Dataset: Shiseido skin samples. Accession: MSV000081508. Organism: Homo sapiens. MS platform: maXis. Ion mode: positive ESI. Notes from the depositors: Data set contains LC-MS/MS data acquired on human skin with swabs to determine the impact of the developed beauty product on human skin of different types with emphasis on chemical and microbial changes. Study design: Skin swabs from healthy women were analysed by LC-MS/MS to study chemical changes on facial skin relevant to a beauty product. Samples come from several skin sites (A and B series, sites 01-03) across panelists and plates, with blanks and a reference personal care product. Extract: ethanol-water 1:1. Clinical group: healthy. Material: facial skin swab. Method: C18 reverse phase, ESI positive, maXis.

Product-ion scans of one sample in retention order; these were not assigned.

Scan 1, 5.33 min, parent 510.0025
103.0766:450 133.0730:165 161.1169:184 175.9913:159 177.1105:180 194.1216:162 249.1310:162 266.2103:191 359.8784:193 368.1967:161 381.8935:184 386.7780:194 399.3363:158 460.5033:187 472.8179:188 498.4938:470 507.4981:999 507.7590:159

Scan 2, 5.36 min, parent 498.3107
101.0576:69 103.0746:87 117.0946:102 147.1027:104 175.1320:81 229.9279:59 258.1137:65 336.8906:73 399.4679:60 422.8868:71 471.8107:62 479.3056:59 479.4958:65 480.9262:73 482.8700:70 490.4799:78 496.2961:63 498.3083:999

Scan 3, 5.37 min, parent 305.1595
193.0608:38 195.0999:45 222.8874:32 222.9732:58 231.0773:35 233.1867:36 239.1144:52 245.0700:62 257.1322:10 264.1452:36 267.9121:53 276.9333:25 284.9414:26 289.1660:51 289.1941:42 303.0818:45 303.1472:105 305.1591:999

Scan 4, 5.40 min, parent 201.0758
130.0702:81 146.9176:165 164.0372:114 178.1142:154 182.9862:117 201.0756:999

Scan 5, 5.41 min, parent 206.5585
105.0337:999 106.0393:179 126.0278:58 134.9396:122 152.1044:90 152.9511:91 160.9841:134 164.9664:122 179.0015:322 180.0007:122 186.0423:149 187.9308:135 188.9766:161 195.0458:47 197.0123:211 200.9693:103

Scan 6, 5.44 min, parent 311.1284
139.1082:40 142.9396:112 195.0569:50 196.9277:47 239.0613:75 242.8814:71 251.9255:28 253.8575:36 254.8730:47 256.8769:66 268.2723:125 273.7002:25 292.9366:50 294.9199:53 299.0678:68 300.8908:51 301.8951:63 311.1266:999

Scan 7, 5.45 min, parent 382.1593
136.9217:193 190.9545:326 208.9541:173 268.9178:128 305.1096:130 308.1488:118 323.1213:121 341.1292:772 345.1246:218 359.0206:142 359.1378:999 359.3531:118 361.1409:156 364.1438:334 365.8503:136 377.1502:434 380.2906:165 382.1585:484

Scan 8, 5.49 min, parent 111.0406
79.0199:908 88.0216:810 97.0294:787 100.0347:999 101.9128:212

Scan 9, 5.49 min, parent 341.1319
125.0973:251 136.9233:356 154.9333:251 163.0735:265 172.9410:360 240.2319:254 267.9483:254 268.2363:247 269.0645:280 269.2620:193 269.9125:320 297.1703:272 307.2030:291 319.9767:425 339.1220:196 339.2628:836 341.1302:999

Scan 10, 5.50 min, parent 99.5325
78.9863:166 79.0182:422 88.0227:999 97.0299:433

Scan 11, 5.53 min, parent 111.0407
87.0050:312 90.5266:546 90.5518:48 97.5632:209 98.5145:333 99.5302:999 99.5669:79 100.0341:446 108.5375:295

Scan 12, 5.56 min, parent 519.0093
95.0110:131 117.0926:315 133.0910:156 189.1093:142 244.1384:131 363.2229:159 372.2098:128 391.2090:152 451.1508:132 454.9800:125 495.9734:178 498.4893:457 507.5009:999 507.9958:185 512.5779:128 516.6157:186 517.3094:142 519.0139:170

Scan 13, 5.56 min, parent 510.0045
103.0775:575 105.0725:205 133.0874:219 211.0582:205 326.2385:196 331.9677:265 383.8571:205 394.7219:208 434.0265:201 459.8047:246 481.8089:208 498.2510:237 498.5061:846 498.9954:280 507.2817:262 507.4973:999 507.9736:240 508.4906:212

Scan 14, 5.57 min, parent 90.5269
79.5186:239 88.0227:999

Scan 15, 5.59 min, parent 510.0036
103.0761:286 117.0933:132 147.1015:177 151.0852:119 165.1298:150 173.0454:145 180.1054:137 231.0833:134 274.1618:136 290.1557:117 361.8662:148 398.8444:123 433.9408:153 472.7868:126 498.4914:999 506.8313:115 507.4994:558 508.0009:126

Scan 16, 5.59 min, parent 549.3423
103.0754:180 107.0476:88 117.0888:88 125.1033:134 231.1614:137 274.8797:88 322.1670:92 359.8725:128 390.2793:101 392.8787:101 426.0792:106 457.8390:128 462.8559:94 499.4480:103 526.9952:122 545.9778:103 547.2659:130 549.3462:999

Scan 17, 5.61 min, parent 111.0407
88.0232:999 91.0294:285 97.0273:202

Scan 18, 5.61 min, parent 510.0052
103.0777:250 131.1057:252 133.0848:360 189.1007:238 191.1304:247 203.1099:240 217.0763:245 217.1155:379 321.9363:252 331.8750:327 353.8817:238 385.1818:264 403.9520:286 461.3167:255 464.8015:288 475.8107:240 498.5008:999 507.5003:804

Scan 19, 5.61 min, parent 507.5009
87.0478:130 141.0763:125 162.1194:128 219.1562:132 241.0761:131 275.1687:123 304.1625:137 339.8885:129 347.1761:128 451.5018:169 470.7937:148 472.4140:232 479.2454:141 489.8112:123 498.4905:278 505.3116:999 505.8209:193 507.4941:281

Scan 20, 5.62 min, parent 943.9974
345.2586:25 402.1853:25 432.7704:25 452.1952:29 516.8734:29 600.7493:31 662.6489:27 672.6743:28 708.7366:36 745.2113:28 755.7031:33 775.1819:35 793.6095:29 809.9814:26 845.9280:30 856.7136:28 877.0141:25 943.9899:999

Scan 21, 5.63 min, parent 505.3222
133.0896:170 187.1438:166 209.0752:218 224.8875:179 348.8683:202 392.8291:179 399.3551:195 410.8089:184 426.3100:224 432.2543:190 437.8610:195 453.8048:238 470.3599:227 484.8952:172 502.3102:229 503.2806:175 503.3218:560 505.3215:999

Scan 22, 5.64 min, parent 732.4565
134.0822:112 248.1227:180 257.1375:106 367.1268:101 387.2514:108 426.7764:114 469.8298:127 488.2965:108 492.7975:122 550.2803:101 606.7656:113 619.7192:147 622.7085:109 633.6913:113 660.6677:127 699.3950:116 729.3947:137 732.4573:999

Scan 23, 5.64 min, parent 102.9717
84.9611:999 86.0251:263 88.0223:293 102.9748:85

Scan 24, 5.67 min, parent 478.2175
254.2417:24 280.1967:123 298.2065:133 302.1996:29 310.2030:108 316.2129:142 317.2234:40 328.2156:168 329.2215:28 346.2219:25 372.2358:131 398.2558:75 399.2531:36 416.2694:248 417.2746:65 460.2641:28 476.5000:24 478.2156:999

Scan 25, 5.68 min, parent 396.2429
141.0331:87 160.0990:80 179.0985:94 186.0440:999 187.0459:163 248.8797:80 254.2456:406 255.2498:93 267.1553:93 271.0955:97 292.9001:138 308.9081:99 310.9036:92 316.2873:578 317.2907:128 372.2558:80 388.1817:102 396.2443:825

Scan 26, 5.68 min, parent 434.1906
224.1160:296 280.2056:726 298.2206:421 302.8474:358 316.2076:408 321.1186:296 328.2239:470 329.2137:342 330.3766:283 334.8697:355 346.2296:365 354.7297:322 364.2393:292 368.8736:355 372.2486:999 384.1379:388 388.1717:309 406.8521:335

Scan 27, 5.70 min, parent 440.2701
99.0810:19 150.1134:98 254.2476:999 255.2509:191 256.2480:22 271.0793:18 274.1113:23 311.9025:20 360.3125:849 361.3133:175 362.3098:21 405.1838:18 405.2893:21 425.3386:19 429.8504:21 432.5109:19 437.9285:21 440.2710:19

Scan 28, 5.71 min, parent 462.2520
147.1032:37 157.0848:28 199.0985:54 269.1900:33 275.1677:42 300.9104:36 311.8786:28 329.2127:33 365.0096:32 375.1489:29 382.2919:999 383.2938:234 384.3115:55 405.4161:33 423.3377:27 440.2563:32 444.5323:36 446.8576:116

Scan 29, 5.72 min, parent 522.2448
181.0373:20 189.0443:72 207.0536:194 225.0653:41 254.2462:24 280.1931:26 287.0123:23 298.2065:23 310.2056:29 316.2168:22 328.2124:23 350.8908:22 398.2528:19 442.2820:51 460.3040:23 507.5030:27 520.3486:18 522.2404:999

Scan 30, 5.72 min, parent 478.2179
162.0415:34 163.0284:66 199.1312:32 298.2031:96 310.2025:77 315.9368:34 316.2163:121 328.2187:187 329.2182:46 346.2314:77 372.2441:117 374.3131:40 398.2532:76 416.2674:207 417.2593:42 417.2833:43 464.8086:39 478.2167:999
